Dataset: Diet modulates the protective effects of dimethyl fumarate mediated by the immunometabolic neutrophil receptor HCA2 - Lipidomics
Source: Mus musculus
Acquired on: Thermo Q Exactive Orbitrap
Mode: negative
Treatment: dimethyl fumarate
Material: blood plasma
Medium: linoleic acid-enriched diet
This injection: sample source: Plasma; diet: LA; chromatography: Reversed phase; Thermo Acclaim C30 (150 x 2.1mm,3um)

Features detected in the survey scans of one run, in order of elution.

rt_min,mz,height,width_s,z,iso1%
5.20,638.447,4.3e4,11,-,-
5.20,496.949,4.1e4,27,-,-
5.20,1075.584,3.5e4,9,-,-
5.23,951.577,9.3e5,11,1,66
5.23,978.596,3.6e5,8,1,68
5.23,848.294,1.1e5,15,-,-
5.23,449.364,1.1e5,8,-,-
5.23,649.493,9.3e4,8,-,-
5.23,440.081,7.3e4,31,-,-
5.23,564.937,6.6e4,27,-,-
5.23,1522.810,6.3e4,8,-,-
5.23,670.902,5.1e4,27,-,-
5.27,576.344,4.6e5,12,1,43
5.27,1311.674,1.8e5,11,-,-
5.27,712.320,1.6e5,11,1,48
5.27,780.307,1.6e5,11,1,37
5.27,644.332,1.5e5,12,1,36
5.27,1215.688,1.1e5,11,-,-
5.27,576.431,8.7e4,9,-,-
5.27,566.316,7.6e4,11,-,-
5.27,756.345,3.9e4,9,-,-
5.27,824.334,3.9e4,12,-,-
5.27,671.283,3.8e4,9,-,-
5.30,479.320,6.1e5,12,1,30
5.30,534.372,5.4e5,14,1,31
5.30,722.506,5.1e5,11,1,43
5.30,566.363,3.9e5,15,1,37
5.30,535.308,1.3e5,9,-,-
5.30,602.360,1.2e5,14,1,31
5.30,720.520,1.1e5,20,-,-
5.30,790.493,1.1e5,14,1,40
5.30,592.378,9.7e4,15,1,45
5.30,620.457,8.6e4,9,-,-
5.30,634.351,8.2e4,14,1,53
5.30,916.284,7.1e4,11,-,-
5.30,550.388,6.7e4,11,-,-
5.30,452.924,5.3e4,27,-,-
5.30,593.335,4.5e4,14,-,-
5.30,670.348,4.2e4,15,-,-
5.30,636.426,4.0e4,7,-,-
5.30,329.031,3.7e4,17,-,-
5.30,871.476,3.6e4,14,-,-
5.33,676.502,7.7e5,9,1,39
5.33,1506.819,1.6e5,9,1,87
5.33,472.347,1.3e5,9,1,24
5.33,712.479,1.3e5,9,1,44
5.33,707.500,1.2e5,11,1,28
5.33,608.431,9.1e4,13,1,31
5.33,548.410,8.5e4,11,1,37
5.33,610.410,7.3e4,19,-,-
5.33,647.478,7.3e4,11,-,-
5.33,518.362,6.7e4,7,-,-
5.33,1328.735,6.6e4,9,1,82
5.33,739.498,6.4e4,7,-,-
5.33,766.534,6.1e4,9,-,-
5.33,552.368,5.0e4,9,-,-
5.33,602.915,4.6e4,27,-,-
5.33,689.442,3.7e4,15,-,-
5.38,492.347,2.7e5,9,1,28
5.38,522.394,2.4e5,13,1,29
5.38,582.415,1.9e5,14,1,38
5.38,446.332,5.9e4,9,-,-
5.43,1360.762,1.5e5,9,1,90
5.43,509.332,1.3e5,11,1,31
5.43,422.308,1.1e5,9,-,-
5.43,618.443,5.1e4,13,1,47
5.43,1233.699,4.6e4,7,1,60
5.45,520.378,3.6e4,9,-,-
5.49,494.363,2.7e5,11,1,26
5.49,480.310,7.8e4,11,-,-
5.49,463.323,5.2e4,8,-,-
5.49,829.490,3.8e4,11,-,-
5.51,660.507,2.4e5,9,1,41
5.51,706.513,2.0e5,9,1,43
5.51,520.911,1.1e5,32,-,-
5.51,588.899,1.1e5,34,-,-
5.51,750.539,4.7e4,9,-,-
5.51,774.501,4.3e4,6,-,-
5.54,696.484,7.5e4,9,1,35
5.54,547.958,6.3e4,32,-,-
5.54,632.925,5.9e4,27,-,-
5.54,602.448,4.3e4,11,1,44
5.54,497.139,3.7e4,7,-,-
5.54,527.432,3.6e4,15,-,-
5.56,734.505,3.2e5,10,1,50
5.56,1345.712,1.7e5,8,1,72
5.56,1232.721,1.1e5,8,-,-
5.56,427.322,9.5e4,10,-,-
5.56,650.442,8.3e4,6,-,-
5.56,578.870,3.9e4,27,-,-
5.61,590.447,9.1e5,27,1,38
5.61,1277.724,4.9e5,10,1,67
5.61,724.874,5.5e4,22,-,-
5.61,477.396,4.7e4,11,-,-
5.65,510.372,4.7e5,16,-,-
5.65,634.472,2.5e5,21,-,-
5.65,501.396,9.9e4,18,-,-
5.68,673.395,7.8e5,15,-,-
5.68,895.466,5.8e5,15,1,36
5.68,588.431,4.0e5,31,1,48
5.68,459.327,1.5e5,26,-,-
5.71,759.491,9.2e5,15,1,55
5.71,827.480,8.6e5,12,1,41
5.71,534.372,4.1e5,15,-,-
5.71,963.453,4.0e5,15,1,54
5.71,1144.443,3.7e5,14,-,-
5.71,1212.429,2.8e5,10,-,-
5.71,1031.441,2.7e5,12,-,-
5.71,1099.426,1.6e5,16,-,-
5.76,658.491,6.8e5,10,-,-
5.76,1076.457,6.7e5,10,1,67
5.76,848.534,6.4e5,14,-,-
5.76,821.497,4.7e5,10,1,55
5.76,576.431,4.2e5,8,-,-
5.76,830.523,3.2e5,18,-,-
5.76,553.448,1.8e5,21,-,-
5.76,325.184,1.7e5,21,-,-
5.76,405.190,1.3e5,21,-,-
5.80,634.446,9.7e5,18,1,43
5.80,650.439,7.0e5,12,-,-
5.80,572.436,5.9e5,16,-,-
5.80,546.420,4.6e5,14,-,-
5.80,453.396,3.5e5,18,-,-
5.80,293.176,2.9e5,14,-,-
5.80,710.478,2.9e5,9,-,-
5.80,361.164,2.6e5,16,-,-
5.80,616.463,2.4e5,12,-,-
5.80,475.377,1.6e5,21,-,-
5.85,409.311,8.9e5,12,-,-
5.85,657.499,8.1e5,12,-,-
5.85,590.420,4.1e5,12,-,-
5.85,1410.737,3.8e5,12,1,79
5.91,780.546,2.0e5,9,-,-
5.91,548.379,7.4e4,9,-,-
5.95,624.426,5.9e5,13,1,37
5.95,564.404,5.6e5,13,1,32
5.95,720.484,2.7e5,13,-,-
5.95,619.423,9.8e4,12,-,-
5.95,760.402,7.0e4,13,-,-
5.95,828.391,5.2e4,13,-,-
6.00,770.499,3.2e5,13,1,50
6.00,688.503,1.2e5,11,1,33
6.00,1053.672,9.2e4,10,-,-
6.00,1139.672,5.6e4,10,-,-
6.00,860.568,5.4e4,12,-,-
6.00,700.913,4.3e4,30,-,-
6.00,1123.678,4.2e4,9,-,-
6.00,665.441,4.2e4,12,-,-
6.04,1368.765,3.0e5,16,1,84
6.04,594.394,1.9e5,16,1,34
6.04,642.497,1.4e5,11,-,-
6.04,1259.714,1.3e5,9,1,66
6.04,692.415,1.1e5,19,1,47
6.04,1436.754,6.9e4,16,-,-
6.04,736.493,5.6e4,8,1,60
6.04,1504.740,4.0e4,16,-,-
6.04,838.487,3.9e4,9,-,-
6.07,604.376,2.5e5,15,1,39
6.07,490.358,1.1e5,10,1,38
6.07,740.351,9.1e4,13,1,31
6.07,808.339,7.6e4,12,1,38
6.07,876.327,6.4e4,8,-,-
6.07,806.561,6.1e4,9,-,-
6.07,670.435,5.8e4,13,-,-
6.07,454.399,4.8e4,24,-,-
6.07,524.388,4.4e4,11,-,-
6.10,628.424,1.3e5,9,1,37
6.10,691.459,1.3e5,11,1,31
6.10,672.364,8.6e4,15,1,35
6.10,573.439,8.4e4,12,-,-
6.10,764.399,7.5e4,9,-,-
6.10,832.387,6.2e4,9,-,-
6.10,724.874,6.1e4,55,-,-
6.10,645.414,5.8e4,11,-,-
6.10,655.423,4.9e4,9,-,-
6.10,640.369,4.9e4,9,-,-
6.10,563.436,4.1e4,13,-,-
6.10,792.862,4.1e4,30,-,-
6.10,761.545,3.5e4,12,-,-
6.13,842.557,2.1e5,13,1,59
6.13,658.435,6.2e4,8,-,-
6.13,1472.812,5.3e4,14,-,-
6.13,866.556,5.1e4,19,1,48
6.13,696.412,5.1e4,9,1,47
6.13,750.484,3.9e4,9,-,-
6.13,525.393,3.9e4,37,-,-
6.13,944.314,3.6e4,15,-,-
6.17,746.499,8.0e5,14,1,48
6.17,780.547,6.6e5,10,1,46
6.17,693.520,3.2e5,11,1,44
6.17,633.499,2.2e5,11,1,38
6.17,950.463,1.0e5,10,1,30
6.17,814.488,9.8e4,12,1,37
6.17,848.535,9.5e4,10,-,-
6.17,882.475,6.7e4,14,-,-
6.17,761.508,6.3e4,10,-,-
6.17,1018.450,5.6e4,12,-,-
6.17,897.483,4.4e4,7,-,-
6.17,787.514,4.0e4,14,-,-
6.20,686.478,2.2e5,14,1,42
